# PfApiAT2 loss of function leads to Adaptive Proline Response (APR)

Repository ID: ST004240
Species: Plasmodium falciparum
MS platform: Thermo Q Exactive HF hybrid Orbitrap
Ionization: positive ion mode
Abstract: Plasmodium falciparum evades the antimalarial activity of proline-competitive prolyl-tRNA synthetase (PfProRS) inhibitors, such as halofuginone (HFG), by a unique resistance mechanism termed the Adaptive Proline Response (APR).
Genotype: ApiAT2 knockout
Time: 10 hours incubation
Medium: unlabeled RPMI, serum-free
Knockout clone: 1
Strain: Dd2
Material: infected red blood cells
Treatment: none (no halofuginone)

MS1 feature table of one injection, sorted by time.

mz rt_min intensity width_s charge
637.467 6.12 4.8e5 2 2
172.956 6.12 2.2e5 5 -
131.930 6.12 2.0e5 2 -
80.948 6.13 3.2e5 13 -
121.966 6.13 8.0e5 3 -
105.954 6.13 4.1e5 4 -
455.188 6.14 3.5e5 3 1
233.914 6.14 2.3e5 4 -
228.098 6.14 7.0e5 4 -
164.092 6.14 5.9e5 5 -
152.056 6.14 5.0e5 2 -
353.935 6.14 3.7e5 5 -
250.079 6.14 2.5e5 5 -
101.071 6.15 1.1e6 21 -
250.180 6.15 2.3e5 4 -
103.956 6.15 7.2e5 8 -
186.213 6.16 9.5e5 8 -
272.258 6.16 3.5e5 15 -
121.966 6.17 7.4e5 5 -
123.964 6.17 4.3e5 6 -
187.144 6.18 6.4e5 5 -
412.984 6.18 2.7e5 6 -
432.280 6.18 6.1e5 4 1
163.133 6.19 1.4e6 76 -
186.214 6.19 9.5e5 14 -
369.383 6.20 1.5e6 3 1
623.451 6.20 2.6e5 2 2
466.329 6.21 2.3e5 3 -
131.162 6.21 1.7e6 4 -
118.065 6.21 8.1e5 8 -
101.071 6.22 1.1e6 5 -
127.073 6.22 2.2e5 4 -
530.324 6.22 1.9e5 3 -
187.218 6.23 4.3e5 1 -
300.325 6.24 5.1e5 17 -
659.480 6.24 3.9e5 3 2
114.092 6.24 3.5e5 51 -
528.308 6.24 3.4e5 2 1
119.086 6.24 2.3e5 4 -
334.330 6.24 1.9e5 21 -
228.232 6.24 2.3e5 6 1
282.206 6.25 2.5e5 4 -
616.175 6.25 1.6e6 1 1
502.292 6.25 5.7e5 3 1
338.341 6.25 3.5e5 1 -
83.060 6.26 1.1e6 3 -
80.948 6.26 3.5e5 10 -
175.071 6.26 3.0e5 11 -
341.352 6.27 2.1e5 3 -
287.269 6.27 2.0e5 3 -
144.138 6.27 3.9e5 21 -
102.128 6.28 7.3e5 7 -
271.274 6.28 2.4e5 3 -
480.308 6.29 3.7e5 3 1
310.035 6.29 3.3e5 24 -
140.143 6.30 3.3e5 4 -
214.079 6.30 3.2e5 14 -
146.980 6.32 1.2e6 9 -
102.128 6.32 9.1e5 7 -
482.323 6.34 4.4e5 3 1
146.154 6.34 8.3e5 13 -
165.113 6.35 1.4e6 19 -
101.071 6.35 1.3e6 3 -
187.218 6.35 3.5e5 8 -
369.084 6.36 9.6e5 22 -
118.065 6.36 7.3e5 3 -
681.492 6.36 2.8e5 3 2
141.066 6.36 2.0e5 5 -
313.321 6.37 2.9e5 3 1
142.122 6.37 2.3e5 21 -
524.298 6.37 2.3e5 5 -
230.247 6.37 2.2e5 6 -
83.060 6.38 1.8e6 3 -
108.081 6.38 1.3e6 6 1
187.218 6.38 3.2e5 4 -
252.195 6.38 2.0e5 4 -
111.092 6.40 2.7e5 19 -
526.314 6.40 2.3e5 5 1
214.143 6.40 2.0e5 14 -
101.071 6.40 1.3e6 2 -
454.292 6.40 3.5e5 3 1
186.213 6.41 7.2e5 6 -
118.065 6.42 7.4e5 2 -
101.071 6.43 1.5e6 2 -
139.123 6.44 3.8e5 6 1
282.206 6.44 3.1e5 5 -
476.306 6.45 4.1e5 4 1
187.218 6.46 3.0e5 4 1
118.065 6.46 6.4e5 1 -
215.088 6.46 2.2e5 55 -
285.289 6.47 6.8e5 3 1
138.091 6.47 3.0e5 6 -
125.090 6.47 4.0e5 6 -
125.107 6.48 7.7e5 2 -
102.128 6.48 9.2e5 3 -
181.025 6.50 3.1e5 7 -
156.138 6.50 9.6e5 5 -
116.107 6.50 3.6e5 15 1
146.165 6.51 8.9e5 17 1
125.107 6.51 7.5e5 3 1
187.218 6.51 2.8e5 6 -
83.060 6.51 1.8e6 2 -
171.149 6.51 1.2e6 6 1
146.154 6.51 8.5e5 12 -
186.214 6.51 6.2e5 7 -
118.086 6.51 4.3e5 29 -
247.166 6.51 4.0e5 28 -
407.412 6.52 4.9e5 3 -
104.107 6.52 2.9e5 2 -
108.081 6.53 8.3e5 7 -
118.065 6.53 7.1e5 1 -
83.060 6.54 1.5e6 1 -
144.982 6.54 1.4e6 2 -
146.980 6.54 6.2e5 7 -
186.214 6.54 6.5e5 5 -
83.060 6.55 1.5e6 2 -
334.302 6.56 2.2e5 3 -
794.647 6.56 2.1e5 3 1
147.076 6.57 1.2e6 7 1
792.588 6.57 8.3e5 4 1
790.573 6.57 3.0e5 3 1
780.632 6.57 5.1e5 3 1
90.177 6.57 3.1e5 2 -
90.063 6.57 2.4e5 4 -
164.092 6.58 5.1e5 9 -
754.616 6.58 4.6e5 3 1
780.588 6.58 3.3e5 2 1
768.631 6.58 2.5e5 3 1
89.841 6.58 7.2e5 2 -
92.732 6.58 3.9e5 3 -
508.290 6.58 3.1e5 3 1
89.840 6.58 2.7e5 2 -
92.844 6.58 1.9e5 3 -
92.956 6.58 7.3e5 2 -
90.064 6.58 4.4e5 3 -
764.557 6.58 3.3e5 4 1
214.079 6.58 3.1e5 60 -
214.081 6.58 2.7e5 19 -
92.954 6.58 2.6e5 2 -
90.177 6.59 6.2e5 2 -
93.068 6.59 3.9e5 3 -
90.175 6.59 2.1e5 2 -
182.985 6.59 1.1e6 1 -
118.065 6.59 6.9e5 16 -
141.958 6.59 6.3e5 1 -
159.969 6.60 3.1e5 2 -
90.065 6.60 1.3e6 4 -
796.618 6.61 1.3e6 3 1
752.556 6.61 6.9e5 3 1
89.618 6.61 3.9e5 3 -
90.289 6.61 3.4e5 1 -
114.066 6.61 2.9e5 3 -
87.622 6.61 2.1e5 2 -
778.571 6.61 2.5e5 3 1
74.096 6.62 1.5e6 5 -
772.619 6.62 7.0e5 3 1
796.582 6.62 1.3e6 3 1
89.841 6.62 1.3e6 3 -
770.602 6.62 7.1e5 3 1
89.953 6.62 6.1e5 4 -
750.540 6.62 2.5e5 2 1
90.401 6.62 2.3e5 1 -
89.951 6.62 2.0e5 4 -
86.951 6.62 1.1e6 2 -
794.567 6.62 7.0e5 3 1
90.289 6.62 5.1e5 1 -
87.062 6.62 4.7e5 3 -
86.949 6.62 3.6e5 3 -
87.175 6.62 2.8e5 1 -
244.075 6.63 2.4e5 3 -
205.097 6.63 1.0e6 3 1
738.541 6.63 2.2e5 4 -
84.508 6.63 2.0e5 1 -
758.603 6.64 5.2e5 3 1
86.727 6.64 2.7e5 3 -
768.587 6.64 1.7e6 4 1
188.070 6.64 9.1e5 3 1
87.397 6.64 8.0e5 1 -
798.598 6.64 7.8e5 4 1
742.573 6.65 1.4e6 3 1
87.846 6.65 6.9e5 2 -
87.510 6.66 1.4e6 3 -
87.733 6.66 1.1e6 5 -
87.398 6.66 1.0e6 4 -
140.143 6.66 6.6e5 5 -
197.152 6.66 4.1e5 3 -
740.557 6.66 2.5e5 4 1
197.403 6.66 2.1e5 3 -
87.175 6.66 9.6e5 2 -
87.286 6.66 4.2e5 4 -
789.693 6.66 3.4e5 4 -
276.101 6.66 2.8e5 8 -
196.648 6.66 2.1e5 4 -
84.507 6.67 4.8e5 2 -
86.065 6.67 2.4e5 2 -
214.100 6.68 2.1e5 1 -
730.572 6.68 1.2e6 4 1
87.173 6.68 2.5e5 3 -
84.283 6.69 2.9e5 3 -
776.607 6.70 1.4e6 4 1
